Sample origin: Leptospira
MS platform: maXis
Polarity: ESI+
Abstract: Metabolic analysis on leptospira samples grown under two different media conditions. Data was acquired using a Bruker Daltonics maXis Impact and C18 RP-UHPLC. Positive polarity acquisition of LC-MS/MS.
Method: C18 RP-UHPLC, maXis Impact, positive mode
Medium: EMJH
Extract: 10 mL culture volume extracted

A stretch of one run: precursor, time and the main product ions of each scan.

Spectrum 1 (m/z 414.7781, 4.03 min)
Product m/z   Abundance
     89.063         100
    133.091          90
    177.119          32
    102.072          23
     73.031          18
    124.086          18
     80.058          14
     87.047          13
    134.095           7
    146.100           5
     90.066           5
    155.106           5
    221.146           4

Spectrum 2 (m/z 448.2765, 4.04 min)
Product m/z   Abundance
     89.063         100
    133.091          85
     87.047          45
     99.048          45
    111.048          35
    155.077          31
    122.070          31
    177.120          21
    144.084          20
    129.060          16
     83.052          14
    100.055          14
    125.064          13
     69.036          12
    131.075          10
    199.105           9
     73.031           8
    137.065           8

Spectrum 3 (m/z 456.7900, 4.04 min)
Product m/z   Abundance
    133.091         100
     89.063          95
     87.047          40
     99.048          38
    155.077          34
    177.119          33
    111.048          29
    122.070          26
    144.084          20
    129.059          14
    131.075          12
     69.036          11
     83.052          11
    100.055          10
    125.065          10
    173.088          10
    175.104          10
    166.098           9

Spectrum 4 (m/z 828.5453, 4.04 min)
Product m/z   Abundance
    133.091         100
    177.120          48
     89.063          45
    828.546          37
    811.519          23
    221.147          12
    812.522          10
    175.104           9
    131.076           8
    134.095           8
     87.047           8
    265.176           5
    178.123           5
    309.203           4

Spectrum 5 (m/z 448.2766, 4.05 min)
Product m/z   Abundance
     89.063         100
    133.091          79
     99.048          41
     87.047          40
    111.048          31
    122.070          26
    155.077          25
    177.119          23
    144.084          17
     83.052          15
     69.036          14
    129.060          14
    100.055          13
    125.065          11
     73.031           9
    137.065           8
    131.075           8
    102.071           8

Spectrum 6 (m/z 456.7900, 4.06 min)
Product m/z   Abundance
     89.063         100
    133.091          94
     87.047          43
     99.048          37
    111.048          32
    155.076          31
    177.119          30
    122.070          23
    144.084          18
    129.060          14
     69.036          12
     83.052          11
    100.055          11
    125.064          10
    131.076          10
    173.088           9
    199.105           9
    175.104           9

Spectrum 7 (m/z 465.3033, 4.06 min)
Product m/z   Abundance
    133.091         100
     89.063          90
    177.119          36
     99.048          35
     87.047          33
    155.077          28
    111.048          27
    122.070          23
    144.085          18
    463.269          15
    129.059          14
    166.097          11
    131.075          11
    173.088          11
     83.052          11
     69.036          10
    261.143          10
    100.055          10

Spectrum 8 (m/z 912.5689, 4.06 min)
Product m/z   Abundance
    133.091         100
    912.569          57
    177.119          50
     89.063          43
    895.543          37
    155.077          25
    896.546          18
     87.047          13
    221.147          12
    131.076          11
    175.104          10
    111.048          10
     99.048           9
    173.088           8
    199.104           8
    261.144           8
    134.095           8
    305.171           7

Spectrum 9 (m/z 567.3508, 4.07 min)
Product m/z   Abundance
    133.091         100
     89.063          75
    177.119          30
    155.077          20
     87.047          18
    111.048          18
    137.065          12
    199.105          12
    243.133          12
    287.160          10
    195.131           9
    239.159           9
    113.064           8
    134.095           8
     95.053           8
    331.188           8
    131.076           8
     99.048           7

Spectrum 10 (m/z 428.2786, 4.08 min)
Product m/z   Abundance
     89.063         100
    133.091          81
     73.031          29
    102.072          27
    177.119          23
    124.086          20
     87.047          18
     80.058          16
    134.095           6
    146.100           5
     90.067           5
    111.048           5
     58.045           4

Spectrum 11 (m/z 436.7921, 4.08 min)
Product m/z   Abundance
     89.063         100
    133.091          97
    177.120          30
    102.072          24
    124.086          18
     73.031          16
     87.047          13
     80.057          11
    155.106           6
    146.100           6
    134.094           5
    131.075           5
     90.066           5

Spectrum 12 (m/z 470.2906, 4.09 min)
Product m/z   Abundance
     89.063         100
    133.091          96
     87.047          41
     99.048          41
    111.048          33
    155.077          32
    122.070          31
    177.119          23
    144.084          20
    129.060          16
    100.055          14
     83.052          13
     69.036          12
    125.065          11
    131.075          10
    137.065           9
    199.105           9
    166.098           9
